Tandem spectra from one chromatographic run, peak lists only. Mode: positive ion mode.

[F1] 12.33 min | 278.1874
mz,intensity
278.1904,330
276.1814,143
264.1652,133
262.1591,373
255.8003,115
250.1522,139
249.1524,385
236.1398,227
235.1267,281
234.1271,999
233.1203,340
221.1183,162
206.0940,182
200.1444,123
187.1298,121
186.1290,289
178.0760,115
172.1330,125
172.1149,123
169.1070,131
158.0949,219
155.0308,137
152.9933,113
149.0291,291
146.0881,123
107.0829,145
105.0748,115
49.9860,121

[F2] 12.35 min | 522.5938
mz,intensity
522.5928,999
492.5421,110
436.4828,74
381.4232,50
365.9540,48
349.1985,48
321.2342,55
315.2716,56
301.0774,51
298.3176,67
295.1571,48
283.3150,99
282.3121,298
271.1246,48
270.2912,51
269.3059,47
268.2935,50
267.1228,52
255.2816,117
254.2827,383
252.9531,49
240.2692,57
212.2309,53
198.2159,56
163.0693,52
123.1153,47
113.1328,63
111.0976,64

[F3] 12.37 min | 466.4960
mz,intensity
466.4972,999
464.5202,34
464.2684,24
373.2681,30
359.3673,23
350.2206,26
345.1908,24
329.2298,24
295.1333,35
271.2751,30
252.1349,29
251.1206,48
249.1014,23
244.2500,32
242.2458,62
230.0061,24
228.2316,41
193.0047,51
184.8903,27
165.0474,28
163.9944,24
163.0768,31
134.0602,27
124.0920,32
123.1175,28
115.0775,24
102.0888,28
99.0472,28

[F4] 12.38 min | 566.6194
mz,intensity
564.6084,177
520.5746,243
512.5670,155
511.5639,200
510.5582,407
509.3390,160
479.5429,189
380.4299,152
296.2987,177
293.0741,183
283.3170,447
282.3444,152
282.3164,999
268.2927,149
267.1162,160
267.0350,240
263.1642,195
259.1041,172
254.2836,175
240.2374,192
239.1757,149
224.9695,223
223.1367,157
217.0679,172
212.2366,166
193.0876,166
188.0688,166
109.0789,203

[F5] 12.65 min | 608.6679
mz,intensity
608.6689,334
606.6833,85
606.6475,98
564.6404,145
539.5887,121
538.5893,138
521.5772,211
520.5777,189
501.2462,70
492.5433,139
454.4931,96
314.3386,69
296.3320,77
283.3163,464
283.1641,65
282.3136,999
271.3214,70
268.2953,95
255.1196,65
254.2778,188
249.1825,66
219.1635,69
199.0769,75
167.8191,91
166.0957,112
124.0851,119
123.0423,83
110.0732,69

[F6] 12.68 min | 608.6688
mz,intensity
608.6628,164
605.5653,74
538.5851,164
522.5853,77
521.5817,91
520.5851,205
493.5562,82
492.5471,104
482.5327,98
394.1357,71
352.3883,68
328.2921,70
319.0125,70
296.3261,65
283.3107,272
282.3135,999
270.3138,70
269.3128,68
268.3018,77
226.9411,65
213.8842,67
213.2335,70
207.2131,64
200.9762,80
173.0530,71
139.0747,64
137.1360,64
126.1349,65

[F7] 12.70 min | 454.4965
mz,intensity
454.4935,999
438.7896,65
437.5006,133
436.4889,147
352.0301,62
325.1662,75
289.1395,62
283.1109,81
279.1183,70
265.1457,66
265.0956,66
258.2788,183
254.3169,61
254.2811,178
240.2678,89
238.1250,61
230.2472,162
227.2616,67
226.2478,273
217.1553,79
213.0071,72
205.9503,70
198.2174,154
197.0767,62
193.0016,74
177.0874,79
149.1329,59
137.0591,116

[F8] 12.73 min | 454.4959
mz,intensity
454.4965,999
437.4812,67
436.4884,213
375.3449,71
343.2069,65
291.1547,64
287.3178,67
286.3583,79
282.3066,117
267.2755,77
259.2770,96
258.2792,106
255.2817,75
254.2827,279
242.2814,65
239.0590,65
230.2469,91
226.2494,133
223.0882,80
212.2337,64
202.2141,95
198.2197,139
184.9769,80
172.1342,69
149.1308,72
140.1342,64
134.0717,63
114.1307,68

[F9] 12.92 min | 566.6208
mz,intensity
563.5138,128
520.5745,208
510.5700,211
439.5199,156
439.2241,135
416.9027,166
378.2893,133
337.1178,128
304.2036,130
301.3224,135
299.3039,135
285.1388,151
283.3108,170
282.3131,999
282.2528,128
268.2968,213
255.2836,137
255.1171,128
254.2823,211
247.1666,161
237.1177,135
227.0675,140
226.2495,170
211.0945,133
179.0800,133
166.1295,125
124.0886,256
123.0404,128

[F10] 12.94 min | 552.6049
mz,intensity
550.6268,444
550.5836,428
534.5620,207
520.5749,241
518.5654,178
493.2818,165
483.3636,123
482.5266,184
464.5171,434
327.1445,140
308.3289,129
305.9357,127
287.1122,131
285.2930,123
283.3174,360
282.3132,999
255.2813,322
255.1169,144
254.2814,976
243.1515,144
226.2514,235
222.2172,144
213.2426,239
187.2247,163
158.9581,148
130.1582,129
126.0995,125
107.0457,121

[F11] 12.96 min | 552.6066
mz,intensity
552.6030,502
550.6208,449
534.5541,172
497.5520,231
482.5302,251
465.5236,231
464.5209,160
363.2889,162
361.2232,162
356.3924,160
296.3257,162
289.0518,188
283.3181,198
282.3137,999
263.1929,226
255.2870,383
254.2812,857
242.2773,170
240.2669,259
227.2498,175
226.2505,378
212.2406,172
193.0818,157
164.0044,162
126.1172,155
124.0896,180
123.0467,190
95.0916,223

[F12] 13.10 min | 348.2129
mz,intensity
287.1526,41
251.0219,51
248.1467,62
231.1413,176
230.1757,59
230.1376,999
206.1393,177
166.0954,47
150.1081,42
150.0813,42
149.0878,53
148.0861,274
125.0993,42

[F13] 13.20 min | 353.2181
mz,intensity
297.1442,128
291.1273,146
278.1283,114
264.0935,121
262.1364,121
252.0779,146
231.1387,300
230.1373,800
229.1416,137
213.1205,178
195.0896,117
190.0913,121
181.0828,149
177.1114,135
176.0944,137
175.1408,194
172.0856,133
148.0850,999
130.1558,135
125.0903,169
124.0870,521
123.9524,142
123.0600,123
116.0946,119
116.0475,117
105.0745,123
90.9778,126
60.9771,144

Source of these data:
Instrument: maXis
Run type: blank
Title: Rapid Response CF94
Accession: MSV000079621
